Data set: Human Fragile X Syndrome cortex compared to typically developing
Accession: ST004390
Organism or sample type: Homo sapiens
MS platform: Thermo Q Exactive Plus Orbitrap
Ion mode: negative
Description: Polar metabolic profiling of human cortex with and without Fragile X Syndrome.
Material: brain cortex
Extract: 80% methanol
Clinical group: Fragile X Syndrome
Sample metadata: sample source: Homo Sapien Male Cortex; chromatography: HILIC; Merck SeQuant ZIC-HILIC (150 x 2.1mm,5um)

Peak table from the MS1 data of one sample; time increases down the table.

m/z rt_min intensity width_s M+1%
284.089 8.10 6.2e4 20 -
92.024 8.10 5.3e4 6 -
150.066 8.10 5.0e4 9 -
158.081 8.10 4.7e4 23 -
262.105 8.10 4.5e4 19 -
82.040 8.10 4.4e4 11 -
160.061 8.10 3.8e4 14 -
644.268 8.10 3.6e4 13 23
412.115 8.10 3.1e4 16 -
518.235 8.11 3.6e4 10 -
263.071 8.13 2.0e5 24 -
131.058 8.13 1.5e5 19 -
346.992 8.13 1.0e5 11 17
559.248 8.13 7.8e4 11 -
793.173 8.13 5.9e4 16 -
649.305 8.13 5.7e4 10 29
168.017 8.13 3.9e4 16 -
173.117 8.13 3.7e4 7 -
324.058 8.13 3.4e4 11 -
338.078 8.13 3.2e4 10 -
152.043 8.15 3.1e5 19 -
107.035 8.15 2.4e5 7 -
124.987 8.15 1.3e5 33 -
339.074 8.15 1.2e5 9 16
662.103 8.15 1.1e5 27 -
170.041 8.15 1.1e5 21 -
247.059 8.15 9.6e4 11 -
138.019 8.15 5.3e4 26 -
186.019 8.15 5.1e4 23 -
152.031 8.15 3.9e4 13 -
268.018 8.16 6.4e4 16 -
147.029 8.18 2.7e5 50 -
269.014 8.18 2.3e5 13 -
385.116 8.18 5.0e4 29 14
241.079 8.18 3.3e4 14 -
392.201 8.18 1.2e5 11 16
654.341 8.18 7.3e4 13 29
261.132 8.20 3.3e5 11 -
88.042 8.20 2.8e5 10 -
109.039 8.20 2.7e5 11 -
414.171 8.20 1.5e5 10 26
97.027 8.20 1.2e5 20 -
131.045 8.20 9.9e4 7 -
341.150 8.20 9.2e4 16 20
145.050 8.20 9.1e4 23 -
299.088 8.20 8.8e4 13 -
115.039 8.20 7.1e4 129 -
523.271 8.20 6.1e4 13 19
343.051 8.20 4.2e4 27 -
199.133 8.20 3.2e4 7 -
402.165 8.22 1.6e5 11 13
202.082 8.22 1.0e5 18 -
206.030 8.22 9.4e4 78 -
123.055 8.22 4.3e4 6 -
81.045 8.22 4.1e4 9 -
88.036 8.25 2.5e5 6 -
83.024 8.25 1.2e5 6 -
82.028 8.25 1.1e5 21 -
145.052 8.25 1.1e5 14 -
275.071 8.25 7.5e4 18 9
86.023 8.25 7.4e4 14 -
336.105 8.25 7.4e4 10 -
378.105 8.25 6.3e4 16 29
171.066 8.25 6.2e4 28 -
304.079 8.25 6.2e4 13 -
436.165 8.25 4.9e4 10 12
355.136 8.25 4.7e4 11 -
442.168 8.25 4.3e4 13 -
175.115 8.25 4.0e4 26 -
241.092 8.25 3.8e4 14 -
407.201 8.25 3.5e4 10 -
125.017 8.27 2.7e5 17 -
188.045 8.27 1.6e5 13 -
174.076 8.27 1.5e5 20 -
89.020 8.27 9.8e4 17 -
145.079 8.27 9.5e4 11 -
143.070 8.27 7.2e4 187 -
228.081 8.27 7.0e4 10 -
276.132 8.27 7.0e4 7 -
241.012 8.27 6.5e4 10 -
74.992 8.27 6.5e4 13 -
88.066 8.27 6.4e4 7 -
499.108 8.27 5.9e4 13 12
113.047 8.27 5.8e4 18 -
120.011 8.27 4.8e4 13 -
145.086 8.27 4.2e4 14 -
430.173 8.27 4.0e4 9 -
445.148 8.27 4.0e4 9 -
257.078 8.29 2.1e5 11 19
357.152 8.29 1.7e5 10 11
385.147 8.29 1.1e5 13 -
98.006 8.29 9.0e4 11 -
314.088 8.29 6.8e4 10 -
216.051 8.29 6.2e4 18 -
234.008 8.29 6.1e4 12 -
99.055 8.29 5.4e4 11 -
128.047 8.29 5.4e4 10 -
191.056 8.29 5.2e4 10 -
206.163 8.29 5.1e4 6 -
381.110 8.29 4.6e4 13 -
369.085 8.29 4.3e4 19 -
457.168 8.29 4.2e4 13 -
177.040 8.29 4.0e4 17 -
305.064 8.29 4.0e4 17 -
299.025 8.30 2.0e5 10 6
429.170 8.30 1.2e5 10 -
139.983 8.32 2.8e5 14 -
125.035 8.32 2.5e5 13 -
337.089 8.32 2.2e5 11 -
291.131 8.32 8.3e4 9 -
220.071 8.32 7.0e4 15 -
135.044 8.32 5.2e4 21 -
321.130 8.32 5.0e4 24 -
259.057 8.32 4.7e4 16 -
341.062 8.32 4.4e4 4 -
329.087 8.32 3.9e4 10 -
242.151 8.32 3.1e4 11 -
365.135 8.32 3.2e5 20 -
277.059 8.32 2.2e5 7 9
231.062 8.32 3.6e4 17 -
101.071 8.34 2.8e5 17 -
285.073 8.34 1.6e5 17 13
84.044 8.34 1.5e5 13 -
168.014 8.34 1.2e5 17 -
165.018 8.34 1.1e5 34 -
444.170 8.34 1.0e5 7 26
189.053 8.34 1.0e5 18 -
213.186 8.34 7.3e4 34 -
265.019 8.34 7.1e4 6 -
313.101 8.34 5.6e4 11 -
185.041 8.34 5.4e4 17 -
415.127 8.34 5.1e4 10 13
97.039 8.34 4.9e4 14 -
368.158 8.34 4.8e4 20 17
335.095 8.34 4.8e4 20 -
430.110 8.34 4.6e4 4 -
242.221 8.34 4.1e4 11 -
309.110 8.34 3.9e4 16 -
187.108 8.34 3.3e4 9 -
356.150 8.34 3.2e4 14 -
356.051 8.34 3.2e4 13 -
377.002 8.35 9.7e4 10 12
443.122 8.35 3.7e4 11 16
493.053 8.35 3.3e4 7 -
313.113 8.37 3.0e5 10 12
249.055 8.37 2.8e5 22 13
71.012 8.37 1.2e5 9 -
145.004 8.37 9.7e4 7 -
145.070 8.37 7.5e4 7 -
162.957 8.37 6.5e4 82 -
110.035 8.37 5.0e4 14 -
436.113 8.37 5.0e4 7 -
423.116 8.37 4.2e4 7 26
155.107 8.37 3.8e4 9 -
107.024 8.37 3.4e4 10 -
399.095 8.37 3.2e4 11 -
353.096 8.37 3.1e4 10 -
353.073 8.37 3.9e4 11 -
100.075 8.39 1.2e5 16 -
490.151 8.39 1.2e5 7 20
471.071 8.39 9.6e4 7 10
145.042 8.39 9.1e4 4 -
145.013 8.39 7.4e4 6 -
459.170 8.39 6.9e4 7 41
313.072 8.39 6.5e4 7 -
243.062 8.39 4.8e4 28 -
145.081 8.39 3.8e4 7 -
419.044 8.39 3.5e4 7 -
261.073 8.39 3.2e4 13 -
292.059 8.39 2.3e5 9 12
366.139 8.39 7.0e4 18 15
335.053 8.39 3.2e4 11 -
175.014 8.41 2.8e5 13 -
124.001 8.41 2.0e5 9 -
683.132 8.41 2.0e5 24 25
379.093 8.41 1.6e5 9 -
124.012 8.41 8.0e4 13 -
323.029 8.41 7.9e4 26 -
340.561 8.41 7.5e4 4 -
395.100 8.41 7.2e4 7 -
220.178 8.41 5.5e4 5 -
316.035 8.41 5.2e4 7 -
355.980 8.41 4.9e4 8 -
374.070 8.41 4.5e4 10 -
543.002 8.41 3.5e4 10 -
330.980 8.41 3.3e4 9 -
299.098 8.41 3.2e4 6 -
438.116 8.42 5.9e4 9 -
417.061 8.42 4.9e4 9 -
130.050 8.44 2.4e5 4 -
423.096 8.44 1.6e5 8 19
356.976 8.44 1.5e5 9 27
396.006 8.44 1.1e5 13 -
378.073 8.44 1.0e5 11 -
349.058 8.44 9.8e4 10 -
101.060 8.44 9.4e4 200 -
225.061 8.44 9.2e4 9 -
182.045 8.44 9.0e4 16 -
286.978 8.44 5.2e4 18 -
251.018 8.44 5.0e4 11 -
630.122 8.44 4.8e4 6 -
312.937 8.44 3.8e4 23 -
374.053 8.44 3.8e4 10 -
505.107 8.44 3.7e4 9 -
137.060 8.44 3.6e4 7 -
198.953 8.44 3.1e4 9 -
422.099 8.44 4.4e4 10 -
411.984 8.44 3.4e4 14 -
204.051 8.46 3.3e5 23 -
125.006 8.46 2.7e5 18 -
364.090 8.46 2.0e5 11 28
113.034 8.46 1.6e5 17 -
175.013 8.46 1.1e5 9 -
278.002 8.46 5.3e4 14 -
418.001 8.46 4.6e4 13 -
367.052 8.46 4.3e4 13 -
357.027 8.46 4.0e4 11 -
255.197 8.46 3.8e4 6 -
396.018 8.46 3.7e4 13 -
225.904 8.46 3.7e4 7 -
199.133 8.46 3.5e4 10 -
273.042 8.46 4.3e4 14 -
253.002 8.48 2.2e5 17 -
113.023 8.48 2.2e5 14 -
234.991 8.48 1.2e5 19 -
337.078 8.48 9.4e4 7 -
371.083 8.48 6.7e4 9 -
470.061 8.48 6.6e4 9 -
159.102 8.48 6.4e4 7 -
178.031 8.48 6.0e4 9 -
624.066 8.48 5.5e4 9 13
81.952 8.48 5.4e4 13 -
374.040 8.48 5.0e4 10 -
138.019 8.48 4.0e4 7 -
74.989 8.48 3.3e4 11 -
521.034 8.49 5.2e4 14 15
345.064 8.49 5.1e4 14 -
453.060 8.49 3.1e4 23 -
124.010 8.51 2.0e5 17 -
201.020 8.51 1.1e5 16 -
149.986 8.51 1.0e5 14 -
437.020 8.51 9.4e4 12 19
124.011 8.53 2.3e5 18 -
278.999 8.53 1.8e5 16 -
375.038 8.53 1.3e5 14 23
125.003 8.53 1.2e5 13 -
499.052 8.53 1.2e5 10 -
106.980 8.53 8.9e4 14 -
322.022 8.53 8.8e4 9 -
123.961 8.53 7.6e4 16 -
664.118 8.53 6.6e4 24 41
171.077 8.53 6.3e4 21 -
148.043 8.53 5.3e4 10 -
365.036 8.53 3.9e4 10 -
124.002 8.55 1.8e5 10 -
172.957 8.55 6.4e4 13 -
498.044 8.55 3.6e4 21 -
220.146 8.56 4.3e4 7 -
578.090 8.56 3.6e4 17 -
121.028 8.58 3.4e5 68 -
127.003 8.58 7.2e4 16 -
293.043 8.58 6.2e4 13 -
314.096 8.58 3.2e4 7 -
289.069 8.58 3.2e4 18 -
143.107 8.60 2.7e5 211 -
126.030 8.60 1.1e5 91 -
446.039 8.60 4.3e4 4 -
507.115 8.60 4.3e4 6 -
233.191 8.60 4.1e4 4 -
423.030 8.60 3.5e4 4 -
76.519 8.60 3.4e4 7 -
296.231 8.60 3.2e4 3 -
309.084 8.60 3.1e4 20 -
225.099 8.61 1.5e5 27 -
481.101 8.61 3.2e4 14 -
174.114 8.62 2.7e5 8 -
177.039 8.62 1.9e5 17 -
390.081 8.62 1.6e5 18 12
453.074 8.62 1.0e5 11 -
78.966 8.62 8.9e4 20 -
299.056 8.62 6.3e4 7 -
483.106 8.62 4.5e4 9 -
384.098 8.62 4.5e4 20 -
229.998 8.62 3.7e4 4 -
293.031 8.62 3.2e4 10 -
358.059 8.65 7.6e4 13 -
339.063 8.65 6.6e4 17 -
306.095 8.67 1.3e5 20 -
321.037 8.67 1.2e5 14 -
95.960 8.67 7.7e4 6 -
176.040 8.67 7.0e4 6 -
341.109 8.67 4.6e4 18 -
614.158 8.68 5.2e4 14 24
145.050 8.70 1.8e5 8 -
309.076 8.70 1.0e5 20 10
135.029 8.70 9.9e4 7 -
159.102 8.70 6.6e4 6 -
307.114 8.70 5.8e4 14 -
228.099 8.70 5.4e4 13 -
364.130 8.70 4.6e4 25 -
599.195 8.70 3.5e4 28 -
288.066 8.72 1.7e5 18 -
273.093 8.72 8.0e4 17 -
96.008 8.72 7.7e4 6 -
295.093 8.72 5.9e4 13 -
443.141 8.72 4.5e4 4 -
383.104 8.74 9.4e4 19 -
143.070 8.74 8.8e4 6 -
276.109 8.74 7.5e4 18 -
236.030 8.74 6.7e4 16 -
296.942 8.74 6.4e4 13 -
245.078 8.74 4.7e4 4 -
299.056 8.74 4.0e4 4 -
264.109 8.74 3.8e4 20 -
146.050 8.77 3.2e5 8 -
152.534 8.77 1.8e5 20 -
173.081 8.77 1.2e5 10 -
543.116 8.77 8.5e4 14 -
146.039 8.79 3.1e5 11 -
115.075 8.79 2.8e5 113 -
147.042 8.79 2.6e5 21 -
343.076 8.79 2.4e5 21 25
328.059 8.79 2.1e5 18 -
116.006 8.79 2.1e5 38 -
70.028 8.79 1.9e5 23 -
559.068 8.79 1.6e5 21 -
132.054 8.79 1.6e5 28 -
140.011 8.79 1.6e5 18 -
429.105 8.79 1.6e5 14 -
72.008 8.79 1.2e5 14 -
351.077 8.79 7.5e4 4 -
115.039 8.79 6.0e4 6 -
223.028 8.79 5.3e4 14 -
313.057 8.79 5.3e4 16 -
503.109 8.79 4.3e4 16 -
306.053 8.79 3.8e4 17 -
157.033 8.81 3.3e5 27 -
343.064 8.81 1.6e5 18 -
95.961 8.81 1.1e5 7 -
397.115 8.81 1.0e5 16 -
532.155 8.81 7.5e4 14 -
529.119 8.81 6.0e4 17 -
309.112 8.81 5.4e4 4 -
306.137 8.81 5.2e4 4 -
627.123 8.82 1.2e5 23 -
244.059 8.84 2.9e5 25 -
96.992 8.84 2.7e5 20 -
186.025 8.84 2.0e5 27 -
315.081 8.84 1.4e5 20 -
152.995 8.84 1.3e5 17 -
451.087 8.84 9.9e4 16 -
85.028 8.84 8.7e4 10 -
389.097 8.84 8.6e4 13 -
240.045 8.84 8.1e4 6 -
329.112 8.84 7.4e4 17 -
383.084 8.84 5.3e4 20 -
385.129 8.84 5.2e4 4 -
250.093 8.84 7.6e4 18 -
612.170 8.84 6.0e4 14 19
411.079 8.86 2.5e5 20 -
129.091 8.86 2.3e5 282 -
97.149 8.86 1.1e5 17 -
372.074 8.86 9.9e4 20 -
371.059 8.86 7.6e4 18 -
377.123 8.86 3.6e4 23 -
572.163 8.88 8.8e4 16 -
343.091 8.88 7.3e4 22 -
323.092 8.88 6.5e4 16 -
221.012 8.88 5.6e4 4 -
676.093 8.89 3.3e5 24 -
357.107 8.89 8.0e4 17 -
412.082 8.89 3.4e4 20 29
560.069 8.89 3.2e4 23 -
131.034 8.91 1.6e5 6 -
337.543 8.91 1.2e5 13 -
96.976 8.91 1.1e5 10 -
109.039 8.91 9.1e4 7 -
455.175 8.91 6.7e4 16 -
364.993 8.91 5.2e4 4 -
489.144 8.91 4.5e4 18 -
113.043 8.93 1.7e5 30 -
145.987 8.93 1.1e5 24 -
267.072 8.93 1.1e5 24 -
270.216 8.93 6.0e4 4 -
478.090 8.93 5.5e4 23 -
468.129 8.93 4.9e4 14 -
262.226 8.93 4.5e4 6 -
222.044 8.95 2.2e5 16 4
315.069 8.95 8.8e4 21 -
677.096 8.95 8.2e4 24 -
335.003 8.95 6.5e4 17 -
414.164 8.95 5.3e4 4 -
385.129 8.95 4.7e4 4 -
374.157 8.95 4.4e4 3 -
386.063 8.98 1.6e5 11 7
166.028 8.98 1.4e5 6 -
368.036 8.98 1.1e5 14 -
97.149 8.98 1.0e5 10 -
283.105 8.98 7.5e4 22 -
408.045 8.98 6.0e4 8 -
